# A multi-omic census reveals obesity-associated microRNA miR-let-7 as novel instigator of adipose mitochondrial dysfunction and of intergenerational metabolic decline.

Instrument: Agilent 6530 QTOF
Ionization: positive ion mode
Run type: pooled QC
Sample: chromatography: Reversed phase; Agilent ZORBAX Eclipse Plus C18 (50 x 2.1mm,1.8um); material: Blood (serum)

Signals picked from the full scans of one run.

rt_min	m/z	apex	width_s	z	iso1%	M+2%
7.13	831.423	8.3e2	4	-	-	-
7.13	274.273	7.5e2	9	-	-	-
7.13	534.297	1.2e3	6	1	44	-
7.13	654.299	8.0e2	8	-	-	-
7.14	586.311	2.1e3	6	1	43	-
7.14	447.342	1.2e3	10	-	-	-
7.14	332.206	8.6e2	8	-	-	-
7.14	65.019	7.2e2	20	-	-	-
7.15	365.138	2.1e3	3	-	-	-
7.16	457.277	2.8e3	5	-	-	-
7.16	257.302	9.0e2	11	-	-	-
7.16	257.305	7.3e2	3	-	-	-
7.17	330.264	2.5e3	3	-	-	-
7.17	100.156	1.6e3	15	-	-	-
7.17	351.195	1.1e3	1	-	-	-
7.17	261.130	1.1e3	3	-	-	-
7.17	440.346	7.1e2	2	-	-	-
7.18	422.324	1.1e3	2	-	-	-
7.18	291.251	9.0e2	3	-	-	-
7.18	925.518	7.3e2	4	-	-	-
7.18	293.175	2.9e3	17	-	-	-
7.18	860.605	1.6e3	14	-	-	-
7.18	831.415	1.3e3	6	1	60	-
7.18	480.232	1.3e3	4	-	-	-
7.18	458.279	9.9e2	2	-	-	-
7.18	145.109	8.5e2	3	-	-	-
7.19	899.439	1.1e3	6	-	-	-
7.19	522.354	1.1e3	7	-	-	-
7.19	997.692	7.9e2	14	-	-	-
7.19	426.313	7.7e2	6	-	-	-
7.20	943.991	2.0e3	56	-	-	-
7.20	121.137	1.8e3	2	-	-	-
7.20	399.251	1.6e3	2	-	-	-
7.20	421.230	1.4e3	2	-	-	-
7.20	217.106	1.3e3	11	-	-	-
7.20	920.556	8.7e2	3	-	-	-
7.20	147.076	7.9e2	8	-	-	-
7.21	920.570	1.2e3	4	1	39	-
7.21	480.238	1.2e3	13	-	-	-
7.21	576.408	8.9e2	1	-	-	-
7.21	528.412	8.0e2	2	-	-	-
7.22	860.613	1.6e3	4	-	-	-
7.22	443.306	1.4e3	18	-	-	-
7.23	484.382	1.3e3	4	1	47	-
7.23	488.355	9.7e2	3	-	-	-
7.23	901.422	1.6e3	7	-	-	-
7.23	258.243	1.2e3	7	-	-	-
7.23	444.333	1.1e3	3	-	-	-
7.23	391.286	8.8e2	3	-	-	-
7.23	485.377	7.4e2	3	-	-	-
7.23	271.155	7.4e2	5	-	-	-
7.23	90.935	6.9e2	20	-	-	-
7.24	440.360	2.2e3	3	-	-	-
7.24	445.317	1.2e3	2	-	-	-
7.24	489.344	7.0e2	2	-	-	-
7.24	116.106	6.9e2	14	-	-	-
7.24	287.151	1.0e3	2	-	-	-
7.24	896.469	6.8e2	6	1	69	-
7.25	401.180	3.1e3	2	-	-	-
7.25	185.082	3.1e3	3	-	-	-
7.25	129.018	2.6e3	2	-	-	-
7.25	352.315	2.1e3	3	1	31	-
7.25	401.284	2.1e3	3	1	28	-
7.25	357.262	2.1e3	4	-	-	-
7.25	451.193	1.0e3	2	-	-	-
7.25	329.201	9.2e2	5	-	-	-
7.25	260.163	8.0e2	2	-	-	-
7.25	997.695	7.5e2	4	-	-	-
7.25	273.169	7.4e2	5	-	-	-
7.25	139.001	7.1e2	2	-	-	-
7.25	685.435	6.9e2	14	-	-	-
7.26	396.333	2.6e3	3	1	23	-
7.26	308.279	1.6e3	3	-	-	-
7.26	340.357	1.6e3	8	-	-	-
7.26	407.275	9.3e2	4	-	-	-
7.26	257.300	8.7e2	1	-	-	-
7.27	313.236	2.4e3	4	-	-	-
7.27	497.341	1.8e3	5	-	-	-
7.27	335.276	8.1e2	3	-	-	-
7.27	281.170	6.8e2	4	-	-	-
7.27	100.156	1.7e3	10	-	-	-
7.27	291.255	1.4e3	3	-	-	-
7.27	663.449	9.0e2	11	-	-	-
7.27	294.177	7.8e2	2	-	-	-
7.28	227.126	2.4e3	44	-	-	-
7.28	243.132	8.3e2	9	-	-	-
7.28	99.969	8.0e2	5	-	-	-
7.28	304.300	7.3e2	21	-	-	-
7.28	184.986	3.3e3	3	-	-	-
7.28	122.092	1.6e3	8	-	-	-
7.28	114.067	1.6e3	4	-	-	-
7.28	186.982	1.3e3	5	-	-	-
7.28	100.184	8.7e2	13	-	-	-
7.28	158.154	8.3e2	18	-	-	-
7.29	143.959	1.3e3	6	-	-	-
7.29	301.145	8.2e2	2	-	-	-
7.29	173.079	7.6e2	10	-	-	-
7.29	406.289	8.2e2	3	-	-	-
7.30	205.087	3.6e3	3	-	-	-
7.30	410.349	1.2e3	5	-	-	-
7.30	415.299	1.2e3	4	-	-	-
7.30	128.150	7.7e2	10	-	-	-
7.31	150.029	1.4e3	2	-	-	-
7.32	422.326	1.4e3	8	-	-	-
7.32	371.279	1.4e3	4	1	32	-
7.32	103.131	9.6e2	29	-	-	-
7.32	458.278	1.4e3	10	-	-	-
7.32	417.295	1.2e3	3	-	-	-
7.32	366.322	1.0e3	7	-	-	-
7.33	257.303	1.1e3	7	-	-	-
7.33	663.457	8.8e2	6	-	-	-
7.33	399.189	7.0e2	2	-	-	-
7.33	340.359	2.0e3	21	-	-	-
7.33	902.422	1.2e3	3	-	-	-
7.33	121.170	1.1e3	15	-	-	-
7.33	294.181	8.4e2	5	-	-	-
7.33	327.249	8.0e2	3	-	-	-
7.34	242.927	8.0e2	4	-	-	-
7.36	293.175	3.5e3	14	-	-	-
7.36	443.301	1.4e3	3	-	-	-
7.36	810.554	1.1e3	3	-	-	-
7.36	158.964	1.1e3	20	-	-	-
7.36	178.122	8.7e2	28	-	-	-
7.36	900.446	7.6e2	7	-	-	-
7.37	978.609	1.0e3	5	1	50	-
7.37	342.375	1.0e3	4	-	-	-
7.37	915.420	7.2e2	5	-	-	-
7.37	150.026	1.0e3	15	-	-	-
7.37	861.609	8.3e2	7	-	-	-
7.38	901.421	2.6e3	6	1	59	20
7.38	121.140	2.0e3	15	-	-	-
7.38	896.468	1.4e3	5	1	53	-
7.38	917.392	1.1e3	6	-	-	-
7.38	182.194	9.1e2	5	-	-	-
7.38	434.332	1.6e3	12	-	-	-
7.39	217.105	1.4e3	11	-	-	-
7.39	407.207	7.4e2	10	-	-	-
7.39	319.227	9.7e2	6	-	-	-
7.39	570.598	6.8e2	4	-	-	-
7.40	447.346	1.4e3	11	1	48	-
7.40	523.357	1.4e3	9	-	-	-
7.40	294.176	9.9e2	7	-	-	-
7.40	143.957	8.2e2	10	-	-	-
7.40	186.980	7.9e2	7	-	-	-
7.41	195.122	8.0e2	4	-	-	-
7.42	90.507	1.1e3	3	-	-	-
7.42	369.127	2.1e3	3	-	-	-
7.42	458.286	1.2e3	2	-	-	-
7.42	379.266	8.7e2	7	-	-	-
7.42	371.284	8.3e2	2	-	-	-
7.42	861.609	8.0e2	3	-	-	-
7.42	167.033	6.9e2	11	-	-	-
7.43	544.339	1.9e3	10	-	-	-
7.43	898.600	1.0e3	5	1	59	-
7.43	997.698	7.0e2	3	-	-	-
7.44	229.270	8.8e2	13	-	-	-
7.44	276.172	7.8e2	4	-	-	-
7.44	405.294	7.2e2	7	-	-	-
7.44	522.358	3.6e3	5	-	-	-
7.44	417.300	1.4e3	35	-	-	-
7.44	901.430	9.9e2	3	-	-	-
7.44	64.081	9.1e2	66	-	-	-
7.44	545.337	7.5e2	10	-	-	-
7.45	480.234	1.1e3	10	-	-	-
7.45	257.300	8.1e2	4	-	-	-
7.45	518.324	7.1e2	3	-	-	-
7.45	854.584	3.9e3	4	1	52	13
7.45	383.202	9.9e2	14	-	-	-
7.46	441.528	7.5e2	2	-	-	-
7.47	815.514	2.4e3	4	1	72	18
7.47	195.127	8.1e2	5	-	-	-
7.47	294.181	7.6e2	3	-	-	-
7.47	458.276	1.2e3	7	-	-	-
7.47	261.133	1.0e3	8	-	-	-
7.48	831.490	1.4e3	3	1	69	37
7.48	391.282	9.3e2	20	-	-	-
7.48	443.306	2.0e3	35	-	-	-
7.48	352.338	8.4e2	7	-	-	-
7.48	478.296	7.8e2	3	-	-	-
7.49	771.487	3.5e3	3	1	48	17
7.49	276.168	1.0e3	12	-	-	-
7.49	483.249	9.4e2	5	-	-	-
7.49	787.462	1.6e3	4	1	55	27
7.49	342.372	1.5e3	21	-	-	-
7.50	195.124	7.5e2	2	-	-	-
7.50	100.156	1.3e3	8	-	-	-
7.50	379.260	9.9e2	4	-	-	-
7.50	135.003	8.6e2	19	-	-	-
7.50	145.115	8.1e2	6	-	-	-
7.50	383.207	7.1e2	6	-	-	-
7.51	743.431	1.6e3	4	-	-	-
7.51	501.163	9.5e2	10	-	-	-
7.51	339.277	8.0e2	3	-	-	-
7.52	727.462	3.3e3	4	1	40	-
7.52	683.435	2.6e3	4	1	43	36
7.52	145.080	1.4e3	6	-	-	-
7.52	341.286	1.1e3	7	-	-	-
7.52	147.984	8.6e2	11	-	-	-
7.53	430.916	9.0e2	12	-	-	-
7.53	90.508	8.2e2	4	-	-	-
